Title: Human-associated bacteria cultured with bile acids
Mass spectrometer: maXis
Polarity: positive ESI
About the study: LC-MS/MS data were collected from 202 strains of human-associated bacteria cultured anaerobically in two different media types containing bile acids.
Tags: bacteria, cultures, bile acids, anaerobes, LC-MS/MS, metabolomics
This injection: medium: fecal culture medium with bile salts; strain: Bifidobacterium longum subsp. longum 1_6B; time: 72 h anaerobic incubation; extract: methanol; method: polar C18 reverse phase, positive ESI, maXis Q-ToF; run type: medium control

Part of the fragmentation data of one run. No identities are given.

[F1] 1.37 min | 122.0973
strong (>30%): 77.0401 79.0542 103.0552 105.0698
medium (5-30%): 80.0502 92.0586 95.0505 96.0506 99.9505 102.9699 103.8690 106.0716 107.0716 107.9448
weak (<5%): 78.9830 96.9943

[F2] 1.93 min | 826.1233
strong (>30%): 188.0721 622.0303
medium (5-30%): 97.0347 205.0993 540.0038 558.0418 621.9648 623.0292
weak (<5%): 115.0412 159.0911 189.0734 298.1406 378.0674 429.1478 457.6650 496.1195 536.9601 552.7520 611.0312 613.2250 700.2184 784.3895

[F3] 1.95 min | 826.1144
strong (>30%): 622.0291
medium (5-30%): 152.0576 188.0724 189.0762 205.0967 623.0400
weak (<5%): 136.0675 544.4712 580.3539 685.3208

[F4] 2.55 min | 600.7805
strong (>30%): 173.0921 541.2228
medium (5-30%): 86.0968 120.0818 155.0814 171.0793 174.0954 177.1034 188.1037 231.0999 242.1132 245.1673 256.1653 284.1618 286.1412 337.1519 375.1670 412.1831 460.2513 489.2557 513.2273 542.2291

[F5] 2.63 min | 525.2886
strong (>30%): 525.2874
medium (5-30%): 86.0977 155.0816 209.0996
weak (<5%): 84.0803 120.0793 129.1000 136.0784 141.1036 143.1207 153.1389 169.1398 172.0698 186.0806 189.1233 237.1241 253.1182 255.1372 263.1502 375.0715 407.2193 441.2317

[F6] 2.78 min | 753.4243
strong (>30%): 215.1387 344.1821 588.3004 653.3684
medium (5-30%): 86.0622 86.0970 226.0842 227.1030 245.1252 268.1625 340.1633 341.1847 453.2563 454.2419 465.2336 522.2648 523.2613 619.3434 638.3533 654.3701 657.3180 751.3207

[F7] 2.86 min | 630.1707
strong (>30%): 303.0864 331.1013 476.1141 483.1101
medium (5-30%): 153.0194 189.0859 226.1640 254.1978 301.0690 304.0921 325.0764 331.0681 343.0753 378.0406 401.0804 419.0621 465.1309 466.1353 477.1157 487.1180 503.0909 521.1056

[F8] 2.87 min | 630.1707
strong (>30%): 303.0870 331.1013 476.1190
medium (5-30%): 84.0809 85.0269 129.0538 137.0598 153.0164 217.1333 304.0898 325.0750 334.0857 359.0543 377.0565 401.0755 402.0905 419.0686 477.2708 483.1111 484.1289 487.1235 503.0872

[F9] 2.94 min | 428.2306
strong (>30%): 86.0988 428.2339
medium (5-30%): 113.0211 132.0116 150.0908 166.1102 172.1366 194.1290 209.1388 227.0223 248.0355 250.0448 270.1424 320.8922 324.0992 324.1833 342.0454 342.1559 383.2034 393.2665 412.2435 425.2308

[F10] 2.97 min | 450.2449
strong (>30%): 159.0923 450.2386
medium (5-30%): 86.0978 114.0347 133.0935 139.0652 151.0853 169.0734 195.1082 209.0858 210.0546 214.9693 218.1830 238.1204 259.1147 274.0876 319.9787 331.8977 341.8858 343.1440 375.1916 428.2693

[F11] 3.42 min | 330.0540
strong (>30%): 103.0225 108.0447 123.1150 130.0693 156.0753 176.8946 194.9360 195.0792 196.9456 202.0343 202.8938 210.1150 213.8914 218.0906 243.0341 245.1001 253.0932 285.0526 285.1274 289.9118 307.0721 311.0807

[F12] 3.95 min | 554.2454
strong (>30%): 554.2472
medium (5-30%): 518.2229
weak (<5%): 84.9595 205.1075 216.0874 230.9940 233.1680 234.1711 258.9251 289.9120 300.9118 305.1637 317.9578 405.8860 432.0643 500.2237 501.2121 508.6585 536.2255 537.2230 538.2728 551.3404

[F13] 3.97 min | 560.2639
strong (>30%): 560.2627
medium (5-30%): 558.2382
weak (<5%): 86.0977 112.0832 171.1469 273.0702 288.0597 295.2396 296.2422 312.1521 326.1745 387.8629 396.8581 408.9196 491.2040 492.9793 495.6756 506.2285 515.2315 522.6432 555.2434 557.2430

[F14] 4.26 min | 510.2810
strong (>30%): 510.2800
medium (5-30%): 102.0569 161.0920 171.1043 205.0863 242.0319 243.0595 268.9425 281.0128 302.0801 355.1754 402.8874 413.2610 418.9864 447.1580 447.1884 455.1757 456.2530 457.2563 461.1655 474.2567 485.2465

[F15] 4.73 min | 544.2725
strong (>30%): 162.9207 176.0871 185.1317 194.9355 234.9333 245.0091 252.9460 269.9363 274.9192 294.0580 295.2331 307.0089 324.8976 356.8667 361.2184 411.0027 429.1870 464.4369 541.1702 541.2360 542.2510 542.6234

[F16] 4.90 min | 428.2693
strong (>30%): 355.2639 356.2673
medium (5-30%): 373.2704 411.2198
weak (<5%): 199.1490 213.1656 245.1574 254.2047 261.1844 319.2431 357.2711

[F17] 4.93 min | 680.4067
strong (>30%): 355.2643
medium (5-30%): 356.2681 373.2770 374.2785 410.2643 437.2720 447.2434 465.2540 484.2730 623.4111 651.8845
weak (<5%): 357.2692 401.7543 428.7661 429.7906 431.2841 466.2664 468.2555 483.2695 632.4032 667.3855

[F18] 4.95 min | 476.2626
strong (>30%): 355.2661 356.2681 447.2402 465.2533
medium (5-30%): 135.1200 183.1279 199.1522 252.8885 303.1227 337.2511 356.3364 398.4001 419.2431 428.7815 429.2344 432.2810 435.2420 448.2403 449.2496 456.2418 466.2623 473.3256

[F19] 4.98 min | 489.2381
strong (>30%): 431.2718 447.2399 453.2565 465.2545
medium (5-30%): 93.0725 179.0415 207.1501 214.1677 225.1590 233.0980 337.2465 355.2651 412.2393 420.7406 429.2603 435.9781 436.2361 448.2613 454.2698 456.2455 466.2492 483.2590

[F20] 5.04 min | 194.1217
strong (>30%): 107.0484 135.0454
medium (5-30%): 85.0759 90.9735 103.0568 108.0485 114.9196 115.0530 118.0636 120.9070 126.9746 132.9269 132.9688 136.0461 149.0610 154.9702
weak (<5%): 79.0530

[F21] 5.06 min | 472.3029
strong (>30%): 472.3070
medium (5-30%): 133.1027 140.0718 149.1364 158.9688 188.0288 204.9252 210.9996 233.1328 250.9359 254.0764 292.8838 296.8486 344.1905 419.2522 431.6884 432.2758 434.8405 450.2707 453.0189 454.2999 469.2895

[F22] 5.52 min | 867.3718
strong (>30%): 453.1686 454.1728
medium (5-30%): 120.0829 158.9640 252.1251 266.9315 280.1709 296.1673 308.8846 334.1348 370.7242 437.1970 449.2765 455.1712 462.7056 503.2459 540.7378 609.3981 644.8908 646.3462 663.6818 781.4521

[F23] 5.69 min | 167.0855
strong (>30%): 84.9607
medium (5-30%): 87.9565 93.0686 102.9702 103.0563 120.0847 121.0813 136.0887 140.9492 141.0254
weak (<5%): 150.0742

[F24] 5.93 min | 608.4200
strong (>30%): 357.2792 358.2829
medium (5-30%): 431.2504 449.2565 450.2565 467.2661
weak (<5%): 195.1406 215.1825 221.1574 243.2135 247.1730 275.1977 339.2692 359.2844 403.2661 412.2750 432.2546

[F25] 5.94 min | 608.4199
strong (>30%): 357.2786
medium (5-30%): 339.2692 358.2833 431.2473 449.2568 450.2654 467.2686
weak (<5%): 261.1881 394.2633 403.2694 412.2781 412.7766 413.2383 432.2538 468.2722

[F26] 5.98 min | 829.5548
strong (>30%): 437.2640
medium (5-30%): 184.0728 415.2838 437.1942 438.1937 438.2677 439.2697 829.5615
weak (<5%): 416.2923 455.2648 757.5139

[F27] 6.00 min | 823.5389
strong (>30%): 437.2573 823.5435
medium (5-30%): 326.1727 357.2774 397.1699 405.8426 431.2541 432.2598 433.2308 435.7575 449.2572 450.2686 461.2426 467.2676 592.3763 627.3845 627.5422 627.8893 821.3510
weak (<5%): 435.2167 547.2403 548.2684

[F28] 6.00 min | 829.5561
strong (>30%): 437.2646
medium (5-30%): 184.0715 415.2846 437.1957 438.2707 829.5521
weak (<5%): 357.2804 439.2681

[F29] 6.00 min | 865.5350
strong (>30%): 473.2409 474.2446 475.2418
medium (5-30%): 80.9482 245.1281 271.0591 413.2298 415.2828 417.7368 438.2659 451.2903 463.2491 474.8802 514.7819 538.6083 573.2391 609.2318 629.8193 655.3793 781.3240 823.4992 863.4864

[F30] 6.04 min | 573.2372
strong (>30%): 437.2659
medium (5-30%): 161.1370 169.1403 178.9243 196.9162 212.9550 233.1234 290.0681 296.8975 320.1024 321.1476 357.2825 371.9456 381.1685 415.2831 419.2591 432.2542 438.2927 439.2661 449.2573 489.0399 546.1722

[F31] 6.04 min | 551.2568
strong (>30%): 437.2619
medium (5-30%): 81.0709 84.0640 95.0882 215.1378 220.9188 246.1950 252.2675 278.1608 314.0929 328.8606 345.1433 375.1218 411.1996 415.2772 438.2656 457.8081 489.2077 493.2673 505.2561 506.2621 548.8820

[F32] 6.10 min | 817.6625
strong (>30%): 184.0738
medium (5-30%): 86.0916 90.9781 136.0854 169.1366 210.9032 240.9144 254.8949 261.0019 310.1091 344.8528 365.1756 366.9377 416.8869 423.8328 427.2484 449.2625 468.2838 475.2403 547.2200 559.2012 570.6761

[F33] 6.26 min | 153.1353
strong (>30%): 82.0660 98.0592 126.1097

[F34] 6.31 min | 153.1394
strong (>30%): 153.1413
medium (5-30%): 81.0337 109.0797 111.0901 112.0789 124.0816

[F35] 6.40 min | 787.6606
strong (>30%): 184.0739
medium (5-30%): 97.0284 118.9735 128.9550 167.0421 184.8932 185.0785 200.9511 226.9555 264.2674 375.1795 378.9225 462.8992 605.5400 654.9348
weak (<5%): 123.1167 252.8677 448.8543 511.0354 599.3911 666.4814 671.9887

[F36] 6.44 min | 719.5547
strong (>30%): 184.0736
medium (5-30%): 86.0989 125.0002 174.9460 185.0755 200.9514 226.9471 242.9887 310.9270 378.9181 393.3195 462.8808 679.4135
weak (<5%): 98.9849 146.9851 187.0738 231.0409 301.2189 310.1710 386.2650 675.2961 692.8273

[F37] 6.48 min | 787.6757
strong (>30%): 184.0734
medium (5-30%): 83.0868 86.0951 104.1097 146.9933 185.0738 200.9479 242.9390 265.2769 310.9286 353.0289 378.9188 432.0511 514.8751
weak (<5%): 226.9472 294.9373 319.2381 337.2596 346.1202 468.9654 606.5703 660.7843

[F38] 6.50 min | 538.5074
strong (>30%): 264.2704
medium (5-30%): 158.9673 184.0754 200.9502 226.0706 252.2740 253.2734 265.2732 282.2841 283.2854 383.0422 422.7776 520.5190
weak (<5%): 121.1011 137.1329 226.9017 248.2473 256.2603 273.0356 343.2242 355.0031 521.5117

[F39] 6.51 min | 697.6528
strong (>30%): 360.3218
medium (5-30%): 158.9655 184.0727 200.9534 226.9544 238.9297 268.9362 292.8684 294.9477 336.9127 347.1412 360.8576 360.8790 361.3254 362.3295 365.1357 386.1019 459.2479 560.5017 665.9116 684.7529 694.9369

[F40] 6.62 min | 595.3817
strong (>30%): 252.8800 595.3779
medium (5-30%): 120.9897 158.9645 186.8836 200.9479 226.9517 283.2565 290.8618 293.0084 304.8538 311.1806 311.2855 320.8650 346.8225 388.8410 427.3850 483.2265 509.2708 529.2183 567.2382 593.3688

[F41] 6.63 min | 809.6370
strong (>30%): 184.0737
medium (5-30%): 86.0975 135.9411 164.9945 183.9909 208.0026 226.9511 252.8788 336.9208 404.8019 404.9078 472.9008 490.1890 626.5874 627.4828 629.5342 718.7963 750.5798 750.6237 751.5917 768.5099 809.6480

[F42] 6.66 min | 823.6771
strong (>30%): 184.0748 642.5727 766.5767
medium (5-30%): 86.0993 90.9750 97.0616 158.9624 204.0824 208.9638 226.1132 226.9594 227.8723 264.2682 292.8772 337.3422 488.8942 552.8633 640.6063 665.0027 764.5771 784.0252 802.9036

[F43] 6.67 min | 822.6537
strong (>30%): 184.0742 822.6465
medium (5-30%): 125.0007 185.0800 200.9500 638.6171 639.6138 640.5987 642.5800 643.5883 764.5940 765.6004 766.5767
weak (<5%): 105.1117 216.9365 265.2612 266.2778 282.2898 310.9276 312.9337 378.9172 682.9717

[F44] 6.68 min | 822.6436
strong (>30%): 184.0749 185.0803 822.6416
medium (5-30%): 378.9176 547.2303 617.6118 628.6075 638.6135 642.5815 756.5883 766.5809
weak (<5%): 123.1163 146.9525 284.9726 379.3013 524.7506 641.6052 654.7653 751.0177 756.2834 764.6060 767.5875

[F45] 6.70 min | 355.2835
strong (>30%): 355.2817
medium (5-30%): 78.9846 81.0708 85.0091 89.0064 97.0476 101.0426 108.0876 115.0647 116.0578 119.0565 121.1058 126.1240 171.1151 177.1044 177.1249 178.1649 184.8895 185.0773 264.2811 266.8547 284.2912

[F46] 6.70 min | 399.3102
strong (>30%): 399.3077
medium (5-30%): 83.0850 89.0625 128.9567 146.1050 170.0905 184.0746 184.8867 244.8535 264.8581 337.2455 340.0167 397.2378

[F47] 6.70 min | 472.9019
strong (>30%): 200.9514
medium (5-30%): 93.0719 153.0902 184.8867 185.8919 225.8819 233.1517 333.0775 336.9086 364.3202 387.3234 415.3068 433.1762 468.9492 470.3451 470.3765
weak (<5%): 312.2902 354.9715 418.2318

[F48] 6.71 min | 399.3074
strong (>30%): 399.3094
medium (5-30%): 98.9823 99.0452 114.0418 125.0001 128.9516 131.0822 150.0560 184.0739 185.8892 190.1306 193.0388 213.0538 245.8988 250.1806 264.2602 343.1235 397.1852 397.2476

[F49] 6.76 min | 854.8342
strong (>30%): 378.9142 670.6121 671.6140 794.5980 795.6084
medium (5-30%): 86.0949 90.9769 130.9712 146.9863 158.9678 164.0162 174.9525 184.0735 200.9553 217.1225 226.9595 310.9242 446.9055 447.8969 510.8894 514.8872 796.6067

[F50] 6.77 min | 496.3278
strong (>30%): 90.9768 158.9655 226.9534 496.3254
medium (5-30%): 81.0677 83.0616 85.1038 133.0861 139.0776 173.0617 174.9503 227.9604 243.8555 318.9286 351.1666 362.9308 363.9260 427.1747 436.2064 493.2309 493.4036 494.4633

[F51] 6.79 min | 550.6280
strong (>30%): 550.6328
medium (5-30%): 226.9551 256.2673 264.2689 267.1231 281.0670 282.2798 285.1925 290.0830 292.1739 298.3569 344.1397 365.1447 375.1836 415.2909 427.3143 483.2398 505.2614 536.5007 544.9264 547.8487 548.0652

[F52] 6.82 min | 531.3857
strong (>30%): 531.3895
medium (5-30%): 81.0690 90.9645 90.9778 120.0844 158.9728 184.8895 195.0015 226.9482 264.2651 267.0944 283.2601 294.8649 305.2067 325.9752 337.4003 394.2339 487.3678 528.4954 529.2570 529.3703 529.5546

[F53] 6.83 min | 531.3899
strong (>30%): 283.2644 531.3876
medium (5-30%): 90.9764 120.9852 158.9651 169.0968 184.8903 190.9229 216.9139 226.9457 250.1753 284.2675 296.2126 298.3480 298.9368 347.2590 353.2053 420.2420 470.3199 475.3420 528.5634 529.3309

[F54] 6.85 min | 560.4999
strong (>30%): 560.5076
medium (5-30%): 117.0927 124.0833 149.0907 194.0957 200.9497 226.9600 251.0893 256.2701 305.0797 349.2136 352.9227 359.2077 369.2883 425.1376 475.3770 495.3000 500.1686 505.1301 513.3795 558.3599
weak (<5%): 407.7546

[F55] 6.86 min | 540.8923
strong (>30%): 264.2698 265.2751
medium (5-30%): 200.9529 252.2679 256.2628 282.2802 283.2631 284.2931 311.2913 312.2980
weak (<5%): 88.0768 90.9787 201.9538 226.9503 257.2657 266.2766 274.2764 336.9305

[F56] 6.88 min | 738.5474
strong (>30%): 184.0735 558.4992 738.5495
medium (5-30%): 87.1007 90.9795 97.0261 158.9643 226.9483 240.2372 264.9272 280.9151 334.8943 355.1944 397.1579 430.8430 509.8512 534.8832 673.5056 679.1508 682.4762 735.4855 736.5054

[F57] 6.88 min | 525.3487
strong (>30%): 525.3517
medium (5-30%): 123.0862 130.0655 177.1639 179.0693 184.8839 218.9197 226.9552 240.2713 252.8732 254.8770 283.2618 320.8702 325.1117 369.1638 390.2430 393.0303 403.1997 436.2864 504.4803 522.5943 523.6014

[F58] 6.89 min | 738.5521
strong (>30%): 184.0742 738.5464
medium (5-30%): 120.9661 128.9543 186.0790 200.9637 218.9277 265.9120 336.9337 426.1448 520.4799 558.4932 561.4875 663.9235 675.0106 682.4761 683.4875 691.4952 698.9537 735.4831 736.5219 736.6262

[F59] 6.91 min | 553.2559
strong (>30%): 550.6313 553.2545
medium (5-30%): 252.2728 264.2711 419.1812 551.6272
weak (<5%): 80.9546 90.9748 93.0712 108.0467 128.9550 148.9640 184.8899 199.1302 211.0225 225.0467 235.1305 265.2711 285.0546 377.2651 420.1893 421.2030

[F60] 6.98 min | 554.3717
strong (>30%): 264.2701 554.3710
medium (5-30%): 128.9560 148.9381 151.1479 200.9489 215.1475 216.9276 226.9522 265.2736 282.2929 287.1946 317.1219 385.3427 551.3419 551.6359 552.6413
weak (<5%): 184.0835 298.3433 302.8293 550.6370 552.3141

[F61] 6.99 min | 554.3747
strong (>30%): 554.3712
medium (5-30%): 226.9567 252.2732 264.2700 265.2727 267.2864 282.2786 311.3091 551.6339 552.6248
weak (<5%): 80.9495 81.0739 140.9723 184.8888 216.9229 283.2833 297.2585 315.1982 320.8564 335.1483 353.9096 552.3744

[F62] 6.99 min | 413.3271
strong (>30%): 413.3237
medium (5-30%): 83.0627 107.0845 117.0564 119.0832 184.0690 186.8877 189.1419 208.1533 211.1001 325.2588 326.2133 339.1409 370.3340
weak (<5%): 345.2505

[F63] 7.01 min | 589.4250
strong (>30%): 589.4303
medium (5-30%): 90.9743 182.8952 184.8954 205.9219 211.0503 230.1177 252.8768 320.8639 387.2224 399.1977 406.8751 503.4330 517.3718 523.2694 554.3691 578.3518 586.4839 587.4467
weak (<5%): 200.9543 264.9143 529.4583

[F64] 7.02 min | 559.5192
strong (>30%): 559.5211
medium (5-30%): 90.9780 128.9569 158.9642 190.9191 200.9579 208.0657 216.9251 238.9331 252.8832 256.2655 265.2697 266.8600 282.2785 298.3464 354.9809 357.1443 358.1467 425.1874 443.3414 556.3661 557.5925
